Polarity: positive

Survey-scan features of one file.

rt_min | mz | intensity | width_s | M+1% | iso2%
15.21 | 223.991 | 6.0e1 | 20 | - | -
15.21 | 548.513 | 4.5e1 | 7 | - | -
15.21 | 494.804 | 2.2e1 | 8 | - | -
15.21 | 137.969 | 1.4e1 | 3 | - | -
15.22 | 606.592 | 4.3e1 | 7 | - | -
15.22 | 241.888 | 3.5e1 | 11 | - | -
15.22 | 494.461 | 3.1e1 | 6 | - | -
15.22 | 117.962 | 2.8e1 | 26 | - | -
15.22 | 662.658 | 2.7e1 | 6 | - | -
15.22 | 660.647 | 2.6e1 | 11 | - | -
15.22 | 286.908 | 2.6e1 | 11 | - | -
15.22 | 167.989 | 2.5e1 | 18 | - | -
15.22 | 583.611 | 1.9e1 | 3 | - | -
15.23 | 508.271 | 4.8e1 | 6 | - | -
15.23 | 524.519 | 4.2e1 | 3 | - | -
15.23 | 630.602 | 2.9e1 | 7 | - | -
15.23 | 532.488 | 2.5e1 | 23 | - | -
15.23 | 676.672 | 2.2e1 | 7 | - | -
15.24 | 522.504 | 4.2e1 | 17 | - | -
15.24 | 505.258 | 4.0e1 | 2 | - | -
15.24 | 622.632 | 3.1e1 | 3 | - | -
15.24 | 602.560 | 2.8e1 | 5 | - | -
15.24 | 154.969 | 2.4e1 | 3 | - | -
15.24 | 449.264 | 1.6e1 | 3 | - | -
15.24 | 542.576 | 1.6e1 | 2 | - | -
15.25 | 471.332 | 5.8e1 | 10 | - | -
15.25 | 582.605 | 2.6e1 | 6 | - | -
15.25 | 589.567 | 1.8e1 | 5 | - | -
15.25 | 593.589 | 1.8e1 | 13 | - | -
15.25 | 468.456 | 1.7e1 | 13 | - | -
15.25 | 497.495 | 1.6e1 | 5 | - | -
15.26 | 590.573 | 3.9e1 | 6 | - | -
15.26 | 688.689 | 2.0e1 | 5 | - | -
15.26 | 523.521 | 1.8e1 | 6 | - | -
15.26 | 574.536 | 3.1e1 | 17 | - | -
15.26 | 156.993 | 2.8e1 | 15 | - | -
15.26 | 551.537 | 2.3e1 | 7 | - | -
15.26 | 137.966 | 1.9e1 | 6 | - | -
15.26 | 103.960 | 1.8e1 | 16 | - | -
15.26 | 308.299 | 1.7e1 | 4 | - | -
15.26 | 644.613 | 1.7e1 | 4 | - | -
15.27 | 113.966 | 5.5e1 | 23 | - | -
15.27 | 534.508 | 3.3e1 | 9 | - | -
15.27 | 588.557 | 3.1e1 | 7 | - | -
15.27 | 621.617 | 2.5e1 | 8 | - | -
15.27 | 650.656 | 2.3e1 | 8 | - | -
15.27 | 413.271 | 2.1e1 | 4 | - | -
15.27 | 647.645 | 1.5e1 | 6 | - | -
15.28 | 548.520 | 4.4e1 | 32 | - | -
15.28 | 393.206 | 4.3e1 | 3 | - | -
15.28 | 596.609 | 4.1e1 | 8 | - | -
15.28 | 508.485 | 4.1e1 | 15 | - | -
15.28 | 561.520 | 1.9e1 | 6 | - | -
15.29 | 243.884 | 6.5e1 | 14 | - | -
15.29 | 576.551 | 3.4e1 | 16 | - | -
15.29 | 614.573 | 2.4e1 | 4 | - | -
15.29 | 584.499 | 2.1e1 | 5 | - | -
15.29 | 559.387 | 2.0e1 | 8 | - | -
15.29 | 555.565 | 1.6e1 | 5 | - | -
15.29 | 603.574 | 1.4e1 | 3 | - | -
15.30 | 536.522 | 4.5e1 | 9 | - | -
15.30 | 646.633 | 3.4e1 | 23 | - | -
15.30 | 588.544 | 3.2e1 | 3 | - | -
15.30 | 554.175 | 3.1e1 | 2 | - | -
15.30 | 616.255 | 3.0e1 | 3 | - | -
15.30 | 574.549 | 2.7e1 | 5 | - | -
15.30 | 482.468 | 2.2e1 | 7 | - | -
15.30 | 515.363 | 2.1e1 | 3 | - | -
15.30 | 521.485 | 1.9e1 | 6 | - | -
15.30 | 652.682 | 1.6e1 | 6 | - | -
15.31 | 592.266 | 7.4e1 | 4 | - | -
15.31 | 615.263 | 7.1e1 | 4 | - | -
15.31 | 145.958 | 5.6e1 | 29 | - | -
15.31 | 594.604 | 5.0e1 | 10 | - | -
15.31 | 583.592 | 2.3e1 | 5 | - | -
15.31 | 544.485 | 2.1e1 | 5 | - | -
15.31 | 509.491 | 2.0e1 | 6 | - | -
15.31 | 967.559 | 2.0e1 | 4 | - | -
15.31 | 529.257 | 1.9e1 | 4 | - | -
15.31 | 510.502 | 4.2e1 | 18 | - | -
15.31 | 560.524 | 3.2e1 | 7 | - | -
15.31 | 158.963 | 3.2e1 | 19 | - | -
15.31 | 595.617 | 2.7e1 | 6 | - | -
15.31 | 163.993 | 2.5e1 | 7 | - | -
15.31 | 525.529 | 1.6e1 | 5 | - | -
15.32 | 632.608 | 3.6e1 | 7 | - | -
15.32 | 602.562 | 3.0e1 | 5 | - | -
15.32 | 546.502 | 2.9e1 | 5 | - | -
15.32 | 494.814 | 2.2e1 | 5 | - | -
15.32 | 637.648 | 1.5e1 | 3 | - | -
15.33 | 505.253 | 3.8e1 | 6 | - | -
15.33 | 245.882 | 3.2e1 | 20 | - | -
15.33 | 574.536 | 3.1e1 | 17 | - | -
15.34 | 144.984 | 6.1e1 | 38 | - | -
15.34 | 604.579 | 4.7e1 | 5 | - | -
15.34 | 531.279 | 3.3e1 | 6 | - | -
15.34 | 715.212 | 2.1e1 | 9 | - | -
15.34 | 384.279 | 1.5e1 | 5 | - | -
15.35 | 554.559 | 3.8e1 | 6 | 53 | -
15.35 | 284.909 | 3.0e1 | 3 | - | -
15.35 | 572.532 | 1.8e1 | 4 | - | -
15.35 | 110.520 | 1.6e1 | 19 | - | -
15.36 | 592.588 | 4.0e1 | 4 | - | -
15.36 | 512.518 | 3.7e1 | 21 | - | -
15.36 | 492.461 | 2.2e1 | 3 | - | -
15.36 | 649.658 | 1.5e1 | 5 | - | -
15.37 | 551.546 | 2.8e1 | 7 | - | -
15.37 | 413.277 | 2.6e1 | 2 | - | -
15.37 | 628.592 | 2.3e1 | 9 | - | -
15.37 | 605.587 | 2.3e1 | 11 | - | -
15.37 | 593.576 | 2.2e1 | 4 | - | -
15.37 | 480.449 | 2.0e1 | 7 | - | -
15.37 | 600.563 | 1.5e1 | 8 | - | -
15.37 | 110.018 | 7.5e1 | 55 | - | -
15.37 | 610.627 | 3.4e1 | 4 | - | -
15.37 | 586.539 | 2.6e1 | 4 | - | -
15.37 | 337.273 | 2.5e1 | 12 | - | -
15.37 | 341.915 | 1.5e1 | 4 | - | -
15.38 | 576.555 | 5.5e1 | 5 | - | -
15.38 | 526.538 | 3.4e1 | 3 | - | -
15.38 | 591.255 | 2.6e1 | 5 | - | -
15.38 | 581.590 | 2.2e1 | 5 | - | -
15.38 | 100.956 | 1.7e1 | 5 | - | -
15.39 | 536.515 | 5.6e1 | 11 | - | -
15.39 | 531.267 | 3.4e1 | 20 | 44 | -
15.39 | 484.484 | 1.9e1 | 9 | - | -
15.39 | 156.993 | 1.9e1 | 6 | - | -
15.40 | 578.567 | 4.8e1 | 21 | 50 | -
15.40 | 510.496 | 4.3e1 | 3 | - | -
15.40 | 317.284 | 3.2e1 | 3 | - | -
15.40 | 496.483 | 3.1e1 | 14 | - | -
15.40 | 549.519 | 2.4e1 | 13 | - | -
15.40 | 591.568 | 2.3e1 | 10 | - | -
15.40 | 207.017 | 1.7e1 | 7 | - | -
15.41 | 564.549 | 6.6e1 | 10 | - | -
15.41 | 524.520 | 4.9e1 | 11 | - | -
15.41 | 674.657 | 2.4e1 | 4 | - | -
15.41 | 518.473 | 2.4e1 | 10 | - | -
15.41 | 555.558 | 2.3e1 | 3 | - | -
15.41 | 635.637 | 2.2e1 | 3 | - | -
15.41 | 569.585 | 2.1e1 | 6 | - | -
15.41 | 658.639 | 2.1e1 | 4 | - | -
15.41 | 183.966 | 2.1e1 | 9 | - | -
15.41 | 584.516 | 2.1e1 | 3 | - | -
15.42 | 540.545 | 5.1e1 | 9 | - | -
15.42 | 546.501 | 3.5e1 | 4 | - | -
15.42 | 616.586 | 3.1e1 | 10 | - | -
15.42 | 313.275 | 2.7e1 | 9 | - | -
15.42 | 544.491 | 2.1e1 | 4 | - | -
15.42 | 494.475 | 2.0e1 | 11 | - | -
15.42 | 286.906 | 1.7e1 | 4 | - | -
15.42 | 492.452 | 1.5e1 | 4 | - | -
15.42 | 468.446 | 1.5e1 | 4 | - | -
15.42 | 592.579 | 4.8e1 | 11 | - | -
15.42 | 369.294 | 3.7e1 | 5 | - | -
15.42 | 520.486 | 3.4e1 | 10 | - | -
15.42 | 532.492 | 2.5e1 | 7 | - | -
15.42 | 577.558 | 2.2e1 | 7 | - | -
15.43 | 568.575 | 3.9e1 | 12 | - | -
15.43 | 241.885 | 2.9e1 | 12 | - | -
15.43 | 621.620 | 2.5e1 | 4 | - | -
15.43 | 623.620 | 2.2e1 | 6 | - | -
15.43 | 628.585 | 2.1e1 | 3 | - | -
15.43 | 527.537 | 1.5e1 | 11 | - | -
15.44 | 383.279 | 6.7e1 | 11 | - | -
15.44 | 590.577 | 4.4e1 | 5 | - | -
15.44 | 534.501 | 3.9e1 | 12 | - | -
15.44 | 579.561 | 2.4e1 | 4 | - | -
15.44 | 482.473 | 2.0e1 | 4 | - | -
15.44 | 686.654 | 1.9e1 | 5 | - | -
15.45 | 512.524 | 3.8e1 | 12 | - | -
15.45 | 537.522 | 2.8e1 | 18 | - | -
15.45 | 541.562 | 2.2e1 | 8 | - | -
15.45 | 492.457 | 1.7e1 | 5 | - | -
15.46 | 576.545 | 5.6e1 | 3 | - | -
15.46 | 534.509 | 3.8e1 | 12 | - | -
15.46 | 596.606 | 3.6e1 | 5 | - | -
15.46 | 660.653 | 2.4e1 | 3 | - | -
15.46 | 313.906 | 2.2e1 | 10 | - | -
15.46 | 705.500 | 1.9e1 | 2 | - | -
15.47 | 596.621 | 3.9e1 | 5 | - | -
15.47 | 146.984 | 3.8e1 | 17 | - | -
15.47 | 648.645 | 3.2e1 | 5 | - | -
15.47 | 650.669 | 2.7e1 | 3 | - | -
15.47 | 528.559 | 2.5e1 | 4 | - | -
15.47 | 635.638 | 2.3e1 | 10 | - | -
15.47 | 670.624 | 1.8e1 | 3 | 61 | -
15.47 | 163.992 | 1.7e1 | 13 | - | -
15.48 | 562.535 | 5.2e1 | 25 | - | -
15.48 | 554.572 | 4.0e1 | 7 | - | -
15.48 | 520.491 | 3.2e1 | 8 | - | -
15.48 | 637.647 | 2.3e1 | 2 | - | -
15.48 | 100.962 | 2.2e1 | 6 | - | -
15.48 | 555.568 | 2.1e1 | 3 | - | -
15.48 | 511.498 | 2.0e1 | 4 | - | -
15.48 | 530.470 | 1.7e1 | 6 | - | -
15.48 | 286.910 | 1.6e1 | 4 | - | -
15.48 | 632.626 | 3.7e1 | 8 | - | -
15.48 | 652.674 | 3.1e1 | 3 | - | -
15.48 | 553.559 | 3.1e1 | 11 | - | -
15.48 | 602.574 | 3.0e1 | 8 | - | -
15.48 | 537.514 | 2.7e1 | 11 | - | -
15.48 | 484.493 | 2.4e1 | 5 | - | -
15.48 | 729.428 | 2.4e1 | 3 | - | -
15.48 | 494.809 | 2.3e1 | 7 | - | -
15.48 | 549.518 | 2.2e1 | 4 | - | -
15.49 | 576.555 | 4.6e1 | 3 | - | -
15.49 | 508.492 | 3.1e1 | 3 | - | -
15.50 | 334.315 | 6.0e1 | 5 | - | -
15.50 | 606.600 | 4.8e1 | 13 | - | -
15.50 | 441.309 | 3.3e1 | 7 | - | -
15.50 | 582.606 | 3.2e1 | 4 | - | -
15.50 | 609.617 | 2.7e1 | 4 | - | -
15.50 | 138.980 | 2.7e1 | 7 | - | -
15.50 | 715.202 | 2.1e1 | 7 | - | -
15.50 | 525.532 | 2.0e1 | 4 | - | -
15.50 | 224.992 | 1.5e1 | 6 | - | -
15.51 | 565.553 | 3.9e1 | 11 | - | -
15.51 | 636.643 | 3.9e1 | 11 | - | -
15.51 | 674.674 | 2.8e1 | 9 | - | -
15.51 | 563.543 | 2.7e1 | 17 | - | -
15.51 | 158.969 | 2.6e1 | 4 | - | -
15.51 | 453.791 | 2.1e1 | 4 | - | -
15.52 | 566.568 | 5.3e1 | 24 | - | -
15.52 | 674.660 | 3.0e1 | 10 | - | -
15.52 | 593.581 | 2.7e1 | 5 | - | -
15.52 | 572.519 | 2.3e1 | 9 | - | -
15.52 | 614.563 | 2.3e1 | 6 | - | -
15.52 | 532.485 | 2.2e1 | 5 | - | -
15.53 | 548.523 | 4.3e1 | 4 | - | -
15.53 | 551.534 | 2.9e1 | 16 | - | -
15.53 | 647.629 | 2.4e1 | 4 | - | -
15.53 | 515.355 | 2.1e1 | 8 | - | -
15.53 | 631.604 | 2.0e1 | 3 | - | -
15.53 | 684.647 | 2.0e1 | 10 | - | -
15.53 | 542.581 | 1.6e1 | 5 | - | -
15.53 | 243.885 | 5.1e1 | 6 | - | -
15.53 | 644.619 | 3.0e1 | 8 | - | -
15.53 | 597.609 | 2.1e1 | 5 | - | -
15.53 | 617.598 | 2.0e1 | 7 | - | -
15.53 | 928.244 | 1.8e1 | 7 | - | -
15.53 | 156.994 | 1.7e1 | 4 | - | -
15.54 | 540.553 | 4.4e1 | 4 | - | -
15.54 | 620.618 | 4.3e1 | 18 | - | -
15.54 | 101.010 | 2.8e1 | 13 | - | -
15.54 | 605.577 | 2.3e1 | 7 | - | -
15.54 | 482.480 | 2.3e1 | 8 | - | -
15.54 | 100.954 | 1.6e1 | 6 | - | -
15.54 | 468.460 | 1.6e1 | 3 | - | -
15.54 | 714.683 | 1.5e1 | 4 | - | -
15.55 | 524.524 | 4.7e1 | 5 | 48 | -
15.55 | 286.902 | 1.6e1 | 3 | - | -
15.55 | 639.669 | 1.6e1 | 4 | - | -
15.56 | 576.547 | 5.3e1 | 3 | - | -
15.56 | 554.566 | 4.6e1 | 4 | - | -
15.56 | 618.600 | 4.6e1 | 15 | 60 | -
15.56 | 145.957 | 3.9e1 | 11 | - | -
15.56 | 506.467 | 2.7e1 | 6 | - | -
15.56 | 597.627 | 1.6e1 | 4 | - | -
15.57 | 591.574 | 3.4e1 | 4 | - | -
15.57 | 546.504 | 2.8e1 | 11 | - | -
15.57 | 672.633 | 2.8e1 | 5 | - | -
15.57 | 649.636 | 2.1e1 | 5 | - | -
15.57 | 114.015 | 2.0e1 | 20 | - | -
15.57 | 511.510 | 1.8e1 | 5 | - | -
15.57 | 706.703 | 1.7e1 | 6 | - | -
15.57 | 665.688 | 1.7e1 | 2 | - | -
15.58 | 617.416 | 4.3e1 | 5 | - | -
15.58 | 560.523 | 3.6e1 | 5 | - | -
15.58 | 546.511 | 2.4e1 | 6 | - | -
15.58 | 589.548 | 2.4e1 | 8 | - | -
15.58 | 117.963 | 2.2e1 | 5 | - | -
15.58 | 558.502 | 1.9e1 | 8 | - | -
15.58 | 492.459 | 1.5e1 | 7 | - | -
15.59 | 568.573 | 5.5e1 | 7 | - | -
15.59 | 223.991 | 4.5e1 | 14 | - | -
15.59 | 617.429 | 4.2e1 | 9 | - | -
15.59 | 553.551 | 2.7e1 | 5 | - | -
15.59 | 640.592 | 1.9e1 | 4 | - | -
15.59 | 167.988 | 1.6e1 | 7 | - | -
15.59 | 157.083 | 1.5e1 | 4 | - | -
15.59 | 566.562 | 6.1e1 | 7 | - | -
15.59 | 576.554 | 6.0e1 | 3 | - | -
15.59 | 562.534 | 5.8e1 | 4 | - | -
15.59 | 471.251 | 4.5e1 | 4 | - | -
15.59 | 650.659 | 4.3e1 | 8 | - | -
15.59 | 616.578 | 3.7e1 | 6 | - | -
15.59 | 593.591 | 3.1e1 | 5 | - | -
15.59 | 531.278 | 2.5e1 | 3 | - | -
15.59 | 339.346 | 1.6e1 | 4 | - | -
15.60 | 522.504 | 4.4e1 | 14 | 42 | -
15.60 | 338.343 | 3.8e1 | 4 | - | -
15.60 | 383.272 | 2.9e1 | 5 | - | -
15.60 | 686.664 | 2.4e1 | 6 | - | -
15.60 | 647.633 | 2.1e1 | 6 | - | -
15.60 | 690.684 | 1.8e1 | 8 | - | -
15.60 | 629.579 | 1.7e1 | 6 | - | -
15.60 | 516.448 | 1.4e1 | 6 | - | -
15.61 | 636.653 | 5.0e1 | 4 | - | -
15.61 | 604.580 | 4.7e1 | 10 | - | -
15.61 | 406.326 | 4.5e1 | 9 | - | -
15.61 | 624.647 | 2.8e1 | 7 | - | -
15.61 | 642.607 | 2.2e1 | 10 | - | -
15.61 | 215.125 | 1.5e1 | 5 | - | -
15.62 | 590.571 | 5.1e1 | 9 | - | -
15.62 | 662.668 | 3.1e1 | 22 | - | -
15.62 | 603.568 | 2.0e1 | 5 | - | -
15.62 | 651.659 | 1.9e1 | 12 | - | -
15.62 | 492.452 | 1.9e1 | 11 | - | -
15.62 | 649.650 | 1.6e1 | 4 | - | -
15.62 | 472.250 | 1.5e1 | 3 | - | -
15.62 | 470.478 | 1.5e1 | 14 | - | -
15.62 | 611.626 | 1.5e1 | 10 | - | -
15.62 | 468.466 | 1.5e1 | 4 | - | -
15.63 | 592.586 | 6.0e1 | 14 | - | -
15.63 | 644.610 | 2.9e1 | 4 | 45 | -
15.63 | 542.567 | 2.4e1 | 6 | - | -
15.63 | 273.169 | 2.0e1 | 8 | - | -
15.64 | 186.983 | 4.8e1 | 7 | - | -
15.64 | 664.673 | 3.0e1 | 8 | - | -
15.64 | 567.565 | 3.0e1 | 10 | - | -
15.64 | 532.485 | 2.5e1 | 4 | - | -
15.64 | 569.584 | 2.4e1 | 8 | - | -
15.64 | 383.279 | 2.1e1 | 4 | - | -
15.64 | 552.549 | 6.7e1 | 25 | - | -
15.64 | 606.600 | 6.1e1 | 16 | 47 | -
15.64 | 632.616 | 4.8e1 | 13 | - | -
15.64 | 508.491 | 4.1e1 | 4 | - | -
15.64 | 574.530 | 3.9e1 | 5 | - | -
15.64 | 551.546 | 3.1e1 | 3 | - | -
15.65 | 608.617 | 6.1e1 | 27 | 52 | -
15.65 | 113.968 | 3.8e1 | 5 | - | -
15.65 | 553.560 | 3.6e1 | 10 | - | -
15.65 | 146.983 | 3.3e1 | 19 | - | -
15.65 | 539.545 | 2.4e1 | 11 | - | -
15.66 | 144.982 | 6.0e1 | 4 | - | -
15.66 | 406.333 | 5.4e1 | 6 | - | -
15.66 | 568.584 | 5.3e1 | 13 | - | -
15.66 | 604.587 | 5.2e1 | 21 | - | -
15.66 | 555.570 | 2.7e1 | 7 | - | -
15.66 | 649.661 | 2.4e1 | 7 | - | -
15.66 | 142.995 | 2.3e1 | 5 | - | -
15.67 | 338.340 | 5.8e1 | 4 | 19 | -
15.67 | 610.636 | 4.1e1 | 6 | - | -
15.67 | 115.967 | 3.6e1 | 18 | - | -
15.67 | 337.275 | 2.9e1 | 13 | - | -
15.67 | 658.636 | 2.4e1 | 6 | - | -
15.67 | 154.989 | 1.8e1 | 4 | - | -
15.67 | 494.809 | 1.7e1 | 11 | - | -
15.68 | 578.570 | 6.2e1 | 16 | - | -
15.68 | 540.552 | 5.7e1 | 22 | - | -
15.68 | 577.551 | 3.1e1 | 5 | - | -
15.68 | 284.912 | 2.5e1 | 5 | - | -
15.69 | 620.612 | 5.5e1 | 16 | - | -
15.69 | 586.528 | 2.9e1 | 8 | - | -
15.69 | 505.246 | 2.3e1 | 7 | - | -
15.69 | 672.659 | 2.3e1 | 3 | - | -
15.69 | 597.610 | 2.2e1 | 6 | - | -
15.69 | 566.568 | 6.5e1 | 8 | - | -
15.69 | 591.570 | 3.3e1 | 10 | - | -
15.69 | 140.964 | 2.6e1 | 11 | - | -
15.69 | 598.622 | 2.3e1 | 7 | - | -
15.69 | 619.602 | 2.3e1 | 3 | - | -
15.69 | 698.664 | 2.0e1 | 7 | - | -
15.70 | 564.555 | 6.8e1 | 16 | - | -
15.70 | 524.518 | 5.9e1 | 13 | - | -
15.70 | 576.547 | 5.7e1 | 5 | - | -
15.70 | 596.615 | 4.0e1 | 3 | - | -
15.70 | 567.574 | 3.9e1 | 9 | - | -
15.70 | 579.570 | 3.7e1 | 13 | - | -
15.70 | 537.526 | 2.4e1 | 10 | - | -
15.70 | 665.688 | 1.9e1 | 3 | - | -
15.70 | 273.166 | 1.6e1 | 3 | - | -
15.70 | 524.407 | 1.6e1 | 3 | - | -
15.71 | 602.564 | 4.3e1 | 14 | - | -
15.71 | 534.504 | 3.5e1 | 9 | - | -
15.71 | 595.602 | 3.0e1 | 6 | - | -
15.71 | 673.656 | 1.8e1 | 4 | - | -
15.71 | 704.717 | 1.5e1 | 6 | - | -
15.72 | 534.499 | 4.6e1 | 12 | - | -
15.72 | 522.505 | 4.4e1 | 12 | - | -
15.72 | 113.965 | 3.0e1 | 13 | - | -
15.72 | 544.480 | 2.3e1 | 6 | - | -
15.72 | 583.612 | 1.7e1 | 6 | - | -
15.73 | 145.955 | 3.6e1 | 13 | - | -
15.73 | 638.660 | 3.4e1 | 20 | - | -
15.73 | 674.669 | 3.1e1 | 8 | - | -
15.73 | 563.542 | 3.0e1 | 3 | - | -
15.73 | 482.472 | 2.5e1 | 13 | - | -
15.73 | 572.524 | 2.1e1 | 4 | - | -
15.74 | 538.535 | 6.9e1 | 39 | - | -
15.74 | 560.522 | 4.7e1 | 15 | - | -
15.74 | 632.605 | 4.4e1 | 6 | - | -
15.74 | 621.623 | 3.6e1 | 8 | - | -
15.75 | 471.252 | 4.6e1 | 5 | - | -
15.75 | 646.640 | 3.9e1 | 3 | - | -
15.75 | 573.405 | 3.5e1 | 6 | - | -
15.75 | 595.609 | 2.9e1 | 4 | - | -
15.75 | 551.543 | 2.7e1 | 5 | - | -
15.75 | 633.617 | 2.7e1 | 7 | - | -
